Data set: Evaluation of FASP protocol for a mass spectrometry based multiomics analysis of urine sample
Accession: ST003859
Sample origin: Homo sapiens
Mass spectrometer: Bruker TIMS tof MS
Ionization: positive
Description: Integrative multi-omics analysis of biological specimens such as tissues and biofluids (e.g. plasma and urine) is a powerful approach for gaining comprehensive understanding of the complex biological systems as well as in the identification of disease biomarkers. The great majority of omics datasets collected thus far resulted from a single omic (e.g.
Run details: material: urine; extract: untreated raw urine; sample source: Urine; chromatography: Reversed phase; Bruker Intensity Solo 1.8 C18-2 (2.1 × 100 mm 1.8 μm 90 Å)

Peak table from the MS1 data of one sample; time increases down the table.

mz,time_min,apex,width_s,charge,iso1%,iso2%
718.763,0.86,2.2e3,2,-,-,-
346.883,0.86,2.1e3,2,-,-,-
656.794,0.86,2.1e3,2,-,-,-
514.868,0.86,2.1e3,5,-,-,-
566.817,0.86,2.0e3,3,-,-,-
644.761,0.86,1.9e3,3,-,-,-
650.778,0.86,1.8e3,3,-,-,-
530.780,0.86,1.8e3,3,-,-,-
634.803,0.86,1.7e3,2,-,-,-
316.865,0.87,7.8e3,3,-,-,-
332.839,0.87,7.2e3,3,-,-,-
40.961,0.87,6.1e3,14,-,-,-
60.080,0.87,4.7e3,5,-,-,-
384.851,0.87,4.1e3,2,-,-,-
300.891,0.87,3.9e3,3,-,-,-
400.824,0.87,3.8e3,3,-,-,-
468.810,0.87,3.2e3,3,-,-,-
205.152,0.87,2.5e3,5,-,-,-
348.813,0.87,2.5e3,5,-,-,-
130.084,0.87,2.3e3,6,-,-,-
206.883,0.87,2.3e3,5,-,-,-
226.888,0.87,2.1e3,5,-,-,-
416.798,0.87,1.8e3,4,-,-,-
250.865,0.89,7.4e3,3,-,-,-
266.838,0.89,7.3e3,3,-,-,-
211.139,0.89,6.2e3,2,-,-,-
234.891,0.89,5.4e3,5,-,-,-
227.112,0.89,3.9e3,5,-,-,-
310.838,0.89,3.3e3,5,-,-,-
279.125,0.89,2.8e3,2,-,-,-
152.066,0.89,2.8e3,2,-,-,-
243.107,0.89,2.5e3,6,-,-,-
216.920,0.90,5.2e3,5,-,-,-
294.863,0.90,4.9e3,3,-,-,-
84.080,0.90,4.4e3,5,-,-,-
322.811,0.90,3.3e3,5,-,-,-
306.836,0.90,3.3e3,6,-,-,-
338.795,0.90,1.9e3,10,-,-,-
296.860,0.90,1.8e3,5,-,-,-
374.822,0.90,1.8e3,3,-,-,-
324.808,0.90,1.8e3,7,-,-,-
278.889,0.91,3.5e3,3,-,-,-
58.953,0.91,1.8e3,7,-,-,-
82.944,0.92,4.8e3,14,-,-,-
98.918,0.92,4.5e3,13,-,-,-
116.889,0.92,4.5e3,8,-,-,-
164.918,0.93,3.9e3,12,-,-,-
254.814,0.93,3.8e3,3,-,-,-
284.833,0.94,2.0e3,10,-,-,-
322.825,0.94,1.8e3,6,-,-,-
180.892,0.95,7.1e3,10,-,-,-
240.836,0.95,3.6e3,12,-,-,-
312.783,0.95,2.9e3,12,-,-,-
238.850,0.96,5.0e3,11,-,-,-
256.811,0.96,3.8e3,13,-,-,-
296.808,0.96,3.3e3,7,-,-,-
314.779,0.96,2.6e3,12,-,-,-
370.742,0.96,1.7e3,10,-,-,-
222.865,0.97,3.5e3,13,-,-,-
196.866,0.98,8.6e3,12,-,-,-
212.839,0.98,4.5e3,15,-,-,-
328.755,0.98,2.2e3,11,-,-,-
430.697,0.98,1.8e3,12,-,-,-
372.740,0.98,1.7e3,13,-,-,-
254.822,0.99,4.3e3,6,-,-,-
330.752,0.99,2.1e3,12,-,-,-
504.628,0.99,1.7e3,8,-,-,-
272.792,1.00,3.2e3,11,-,-,-
224.862,1.00,2.7e3,13,-,-,-
298.805,1.00,2.2e3,9,-,-,-
270.795,1.01,3.4e3,11,-,-,-
302.741,1.01,2.5e3,9,-,-,-
304.738,1.02,3.7e3,10,-,-,-
246.781,1.02,2.2e3,10,-,-,-
288.765,1.02,4.6e3,10,-,-,-
306.736,1.02,2.1e3,9,-,-,-
198.862,1.02,2.0e3,14,-,-,-
180.900,1.03,4.8e3,8,-,-,-
194.030,1.03,2.4e3,7,-,-,-
214.834,1.03,1.9e3,13,-,-,-
83.021,1.04,5.0e3,8,-,-,-
238.839,1.04,3.5e3,4,-,-,-
98.994,1.04,3.1e3,7,-,-,-
56.964,1.04,2.3e3,9,-,-,-
65.981,1.04,2.2e3,4,-,-,-
143.039,1.04,2.1e3,6,-,-,-
189.044,1.05,2.8e3,6,-,-,-
290.762,1.05,2.2e3,11,-,-,-
181.011,1.05,1.8e3,4,-,-,-
230.027,1.06,4.1e3,9,-,-,-
216.012,1.06,3.6e3,12,-,-,-
286.767,1.06,3.5e3,10,-,-,-
144.990,1.06,2.0e3,7,-,-,-
191.029,1.07,6.8e3,6,-,-,-
179.016,1.07,2.5e3,9,-,-,-
184.035,1.07,2.1e3,7,-,-,-
249.034,1.07,1.8e3,9,-,-,-
214.053,1.08,3.2e3,8,-,-,-
175.055,1.08,2.4e3,5,-,-,-
194.993,1.08,2.3e3,10,-,-,-
161.019,1.08,1.9e3,6,-,-,-
196.980,1.08,1.9e3,8,-,-,-
175.142,1.08,1.7e3,10,-,-,-
156.040,1.08,1.7e3,5,-,-,-
221.039,1.09,6.7e3,7,-,-,-
203.050,1.09,5.8e3,7,1,10,-
381.073,1.09,5.5e3,6,-,-,-
205.065,1.09,3.5e3,6,-,-,-
207.012,1.09,2.7e3,11,-,-,-
200.038,1.09,2.3e3,11,-,-,-
208.045,1.09,2.2e3,7,-,-,-
272.975,1.09,2.1e3,9,-,-,-
170.090,1.10,4.5e3,6,-,-,-
176.008,1.10,3.2e3,3,-,-,-
260.050,1.10,2.6e3,5,-,-,-
205.022,1.10,2.3e3,6,-,-,-
156.015,1.11,3.1e3,5,-,-,-
257.000,1.11,3.1e3,8,-,-,-
233.060,1.11,1.8e3,6,-,-,-
58.064,1.12,6.4e3,10,-,-,-
241.026,1.12,3.1e3,8,-,-,-
219.044,1.12,2.1e3,9,-,-,-
316.107,1.12,2.0e3,3,-,-,-
59.072,1.12,2.0e3,9,-,-,-
188.173,1.13,3.5e3,5,-,-,-
76.075,1.14,8.0e3,9,-,-,-
250.126,1.16,1.7e3,6,-,-,-
194.004,1.17,4.2e3,7,-,-,-
137.069,1.17,2.3e3,7,-,-,-
313.961,1.17,1.8e3,5,-,-,-
323.035,1.18,4.6e3,5,-,-,-
271.975,1.18,4.5e3,7,-,-,-
399.139,1.18,3.5e3,5,-,-,-
290.142,1.18,2.6e3,11,-,-,-
86.070,1.18,2.6e3,7,-,-,-
211.975,1.18,2.3e3,6,-,-,-
325.032,1.18,2.1e3,5,-,-,-
307.061,1.19,7.4e3,5,1,12,34
209.978,1.19,5.0e3,7,-,-,-
129.064,1.19,1.8e3,8,-,-,-
385.032,1.19,1.7e3,7,-,-,-
369.057,1.20,5.7e3,7,-,-,-
196.001,1.20,1.9e3,6,-,-,-
256.002,1.22,5.3e3,9,-,-,-
291.126,1.22,3.0e3,10,-,-,-
347.069,1.22,1.8e3,7,-,-,-
259.136,1.23,2.7e3,14,-,-,-
316.204,1.25,2.1e3,4,-,-,-
225.128,1.25,4.9e3,8,1,12,-
273.090,1.25,2.2e3,7,-,-,-
116.069,1.26,1.8e3,9,-,-,-
241.103,1.27,3.7e3,7,1,15,-
172.105,1.27,2.3e3,7,-,-,-
251.108,1.28,8.3e3,7,1,14,-
158.126,1.28,2.2e3,6,-,-,-
406.126,1.28,1.8e3,13,-,-,-
247.137,1.29,4.3e3,11,-,-,-
268.086,1.29,2.0e3,11,-,-,-
348.064,1.29,1.9e3,20,-,-,-
219.167,1.32,4.1e3,8,-,-,-
302.130,1.32,2.9e3,14,-,-,-
366.104,1.32,2.8e3,13,-,-,-
272.073,1.32,1.8e3,11,-,-,-
335.130,1.32,1.8e3,7,-,-,-
283.086,1.33,2.6e3,11,-,-,-
145.103,1.33,2.2e3,6,-,-,-
189.121,1.34,4.8e3,9,-,-,-
332.091,1.34,4.7e3,19,-,-,-
244.076,1.34,4.1e3,17,-,-,-
351.064,1.34,3.9e3,10,-,-,-
417.192,1.35,4.2e3,10,1,26,-
330.132,1.35,1.8e3,14,-,-,-
291.064,1.35,1.8e3,17,-,-,-
335.090,1.36,8.0e3,11,-,-,-
381.074,1.36,7.9e3,11,-,-,-
246.105,1.36,7.3e3,11,-,-,-
171.074,1.36,4.1e3,10,1,15,-
264.115,1.36,4.1e3,11,-,-,-
257.071,1.36,4.0e3,14,-,-,-
295.098,1.36,3.1e3,13,-,-,-
215.050,1.36,2.9e3,7,-,-,-
187.055,1.36,2.7e3,11,-,-,-
310.109,1.36,2.3e3,18,1,28,-
314.080,1.37,6.8e3,17,-,-,-
379.079,1.37,3.3e3,14,-,-,-
247.089,1.37,3.1e3,18,-,-,-
243.094,1.38,7.8e3,12,-,-,-
227.061,1.38,2.0e3,10,-,-,-
453.119,1.39,6.4e3,14,1,26,-
330.054,1.39,3.6e3,14,-,-,-
261.104,1.39,2.7e3,13,-,-,-
409.079,1.39,2.2e3,13,1,18,-
420.105,1.39,2.0e3,16,-,-,-
198.085,1.40,3.3e3,9,-,-,-
205.079,1.40,2.9e3,15,-,-,-
292.099,1.41,5.2e3,31,-,-,-
656.192,1.41,2.5e3,15,1,36,-
285.065,1.42,1.9e3,15,-,-,-
589.140,1.43,3.9e3,15,-,-,-
238.034,1.43,3.4e3,17,-,-,-
236.995,1.43,2.0e3,7,-,-,-
267.071,1.43,1.7e3,12,-,-,-
251.097,1.43,6.6e3,11,-,-,-
263.084,1.43,4.9e3,15,-,-,-
275.091,1.43,1.8e3,11,-,-,-
396.092,1.45,1.7e3,9,-,-,-
61.039,1.46,9.5e3,20,-,-,-
176.100,1.46,5.8e3,10,1,7,-
320.104,1.46,4.4e3,14,-,-,-
81.044,1.46,3.7e3,6,-,-,-
284.081,1.46,2.8e3,9,1,20,-
281.071,1.46,2.3e3,6,-,-,-
398.124,1.46,1.8e3,16,-,-,-
454.149,1.47,2.4e3,30,-,-,-
697.218,1.48,5.1e3,16,1,36,-
132.063,1.48,5.0e3,11,1,10,-
197.050,1.48,4.0e3,9,-,-,-
349.063,1.48,2.9e3,12,1,18,-
110.058,1.48,2.8e3,13,-,-,-
201.157,1.48,2.5e3,6,-,-,-
228.095,1.48,2.1e3,8,-,-,-
286.088,1.49,8.6e3,11,-,-,-
166.095,1.49,5.2e3,10,-,-,-
258.141,1.49,4.0e3,10,-,-,-
262.100,1.49,3.9e3,16,-,-,-
325.108,1.49,3.5e3,21,-,-,-
267.105,1.49,2.8e3,10,-,-,-
222.094,1.49,2.2e3,20,-,-,-
224.985,1.49,2.1e3,13,-,-,-
83.059,1.49,2.0e3,12,-,-,-
215.013,1.50,7.0e3,14,-,-,-
263.993,1.50,2.8e3,13,1,16,-
527.151,1.50,2.1e3,18,-,-,-
163.058,1.51,2.6e3,23,-,-,-
676.239,1.51,2.0e3,20,1,31,-
341.097,1.52,4.0e3,12,-,-,-
194.090,1.52,3.0e3,10,-,-,-
170.090,1.53,5.5e3,10,1,15,-
219.081,1.53,2.3e3,10,-,-,-
174.085,1.53,2.0e3,11,-,-,-
248.109,1.54,8.1e3,12,-,-,-
143.116,1.54,5.2e3,9,-,-,-
161.126,1.55,3.1e3,7,-,-,-
380.113,1.55,2.7e3,21,1,24,-
318.125,1.56,2.5e3,11,-,-,-
675.236,1.57,6.1e3,22,-,-,-
343.119,1.57,2.1e3,20,1,18,-
384.145,1.57,2.0e3,20,-,-,-
232.170,1.57,1.8e3,8,-,-,-
55.054,1.57,1.8e3,10,-,-,-
303.114,1.58,2.4e3,9,-,-,-
130.084,1.58,2.4e3,20,-,-,-
173.090,1.58,2.3e3,12,-,-,-
231.094,1.59,3.7e3,12,1,16,-
300.115,1.59,1.8e3,13,-,-,-
256.089,1.60,7.1e3,11,1,12,-
246.141,1.60,1.9e3,12,-,-,-
247.126,1.61,2.1e3,12,-,-,-
301.146,1.62,2.0e3,10,1,29,-
203.032,1.64,2.4e3,12,-,-,-
275.066,1.64,2.2e3,12,-,-,-
277.089,1.65,8.4e3,9,1,17,-
181.050,1.68,7.0e3,10,-,-,-
288.104,1.68,1.9e3,7,-,-,-
482.094,1.69,1.9e3,13,1,39,-
175.142,1.69,4.2e3,9,-,-,-
378.109,1.69,2.2e3,16,1,24,-
189.121,1.70,6.3e3,11,-,-,-
265.082,1.70,4.5e3,13,1,14,13
286.136,1.70,4.2e3,8,1,15,-
258.105,1.70,3.3e3,11,-,-,-
87.098,1.70,1.9e3,2,-,-,-
126.089,1.72,3.5e3,9,-,-,-
98.095,1.72,2.5e3,11,-,-,-
69.033,1.73,4.3e3,12,-,-,-
175.116,1.73,2.3e3,9,-,-,-
200.100,1.74,5.9e3,9,-,-,-
67.053,1.74,1.9e3,19,-,-,-
158.079,1.75,6.7e3,8,1,10,-
56.049,1.75,3.6e3,36,-,-,-
257.110,1.75,3.1e3,14,-,-,-
157.095,1.75,2.5e3,8,-,-,-
71.048,1.75,2.1e3,4,-,-,-
110.070,1.76,3.4e3,9,-,-,-
291.102,1.76,3.1e3,9,-,-,-
251.110,1.77,4.5e3,7,-,-,-
283.037,1.78,9.4e3,11,1,10,11
212.002,1.78,5.0e3,14,1,12,-
58.064,1.78,2.2e3,13,-,-,-
145.047,1.79,9.3e3,11,1,10,-
223.116,1.79,3.5e3,7,-,-,-
57.033,1.79,2.9e3,11,-,-,-
158.115,1.80,3.9e3,9,1,14,-
241.126,1.80,3.3e3,10,1,15,-
100.074,1.80,3.3e3,8,-,-,-
330.115,1.80,2.5e3,10,-,-,-
177.037,1.81,8.3e3,15,-,-,-
243.142,1.81,6.5e3,10,1,16,-
353.067,1.81,4.9e3,13,1,18,-
375.048,1.81,3.4e3,14,-,-,-
73.027,1.81,2.8e3,12,-,-,-
342.135,1.81,2.2e3,15,1,17,-
86.031,1.81,1.9e3,9,-,-,-
282.061,1.81,1.8e3,12,-,-,-
269.070,1.82,7.2e3,12,-,-,-
485.131,1.82,6.7e3,9,1,23,12
262.125,1.82,2.2e3,7,-,-,-
749.272,1.82,1.9e3,33,-,-,-
238.090,1.83,1.9e3,11,-,-,-
115.048,1.84,8.2e3,10,-,-,-
172.058,1.85,1.8e3,11,-,-,-
316.098,1.86,2.2e3,11,-,-,-
256.100,1.87,9.4e3,16,-,-,-
247.089,1.87,6.9e3,10,1,15,-
55.017,1.87,2.7e3,11,-,-,-
305.130,1.87,2.0e3,11,-,-,-
189.084,1.88,6.2e3,11,-,-,-
229.079,1.88,3.0e3,11,-,-,-
163.048,1.88,2.8e3,12,-,-,-
370.093,1.88,2.8e3,12,1,29,-
211.067,1.89,5.9e3,12,1,14,-
246.077,1.89,4.4e3,15,-,-,-
254.085,1.90,6.8e3,13,1,18,-
377.092,1.90,2.6e3,9,-,-,-
151.048,1.90,1.9e3,12,-,-,-
227.063,1.91,2.1e3,15,-,-,-
125.033,1.92,6.2e3,13,-,-,-
262.100,1.92,2.8e3,13,1,27,-
511.121,1.92,1.7e3,11,1,29,-
150.056,1.92,1.7e3,10,-,-,-
167.043,1.93,4.6e3,11,-,-,-
166.048,1.93,2.0e3,9,-,-,-
210.056,1.94,9.1e3,11,-,-,-
82.028,1.94,3.2e3,14,-,-,-
53.038,1.94,2.0e3,13,-,-,-
231.094,1.97,7.7e3,19,-,-,-
168.111,1.97,5.2e3,19,-,-,-
68.049,1.98,6.6e3,23,-,-,-
148.037,1.98,2.3e3,10,-,-,-
54.033,1.99,2.2e3,15,-,-,-
307.037,1.99,1.8e3,18,-,-,-
369.037,2.00,3.4e3,21,-,-,-
351.027,2.01,5.7e3,20,-,-,-
208.069,2.05,2.0e3,12,-,-,-
177.085,2.06,2.7e3,11,-,-,-
226.079,2.07,8.9e3,15,1,14,-
328.100,2.07,3.1e3,11,-,-,-
262.144,2.07,1.9e3,16,-,-,-
190.058,2.07,1.8e3,16,-,-,-
112.049,2.08,4.4e3,13,-,-,-
221.061,2.08,2.6e3,13,-,-,-
406.176,2.12,5.1e3,7,1,26,-
357.208,2.12,2.6e3,4,1,25,-
304.146,2.13,6.8e3,5,1,14,-
359.188,2.13,6.6e3,3,1,22,-
371.108,2.13,5.8e3,4,1,24,-
275.156,2.13,5.5e3,8,1,20,-
368.151,2.13,4.6e3,5,1,26,-
224.136,2.13,3.7e3,3,-,-,-
294.116,2.13,2.5e3,8,-,-,-
397.152,2.13,2.2e3,10,1,34,-
196.058,2.13,1.9e3,14,-,-,-
245.146,2.14,8.7e3,7,1,14,-
330.114,2.14,5.1e3,5,1,19,-
282.189,2.14,4.8e3,3,1,18,-
343.157,2.14,4.8e3,4,-,-,-
293.120,2.14,3.4e3,4,-,-,-
69.044,2.14,2.4e3,6,-,-,-
512.190,2.14,2.4e3,3,-,-,-
155.079,2.14,2.2e3,6,-,-,-
254.146,2.14,2.1e3,3,-,-,-
215.100,2.14,2.1e3,4,-,-,-
124.074,2.14,2.0e3,7,-,-,-
277.098,2.14,1.9e3,6,-,-,-
342.141,2.14,1.8e3,8,-,-,-
465.209,2.14,1.7e3,3,3,99,-
157.070,2.14,5.9e3,15,-,-,-
228.084,2.14,3.8e3,3,-,-,-
124.048,2.14,2.7e3,6,-,-,-
355.120,2.14,2.2e3,5,-,-,-
345.063,2.14,2.1e3,14,-,-,-
213.094,2.14,2.0e3,4,-,-,-
316.146,2.14,1.9e3,5,-,-,-
80.048,2.14,1.9e3,5,-,-,-
337.110,2.14,1.9e3,3,-,-,-
258.105,2.15,8.2e3,4,1,13,-
60.080,2.15,4.0e3,8,-,-,-
154.084,2.15,4.0e3,5,-,-,-
144.111,2.15,3.6e3,5,-,-,-
257.109,2.15,2.9e3,5,-,-,-
273.104,2.15,2.6e3,5,-,-,-
352.059,2.15,2.6e3,4,-,-,-
275.131,2.15,2.5e3,4,-,-,-
88.038,2.15,2.5e3,4,-,-,-
313.047,2.15,2.4e3,9,-,-,-
139.048,2.15,2.3e3,19,-,-,-
256.027,2.15,2.1e3,10,-,-,-
241.126,2.15,2.1e3,4,-,-,-
332.152,2.15,2.1e3,5,-,-,-
218.099,2.15,1.8e3,5,-,-,-
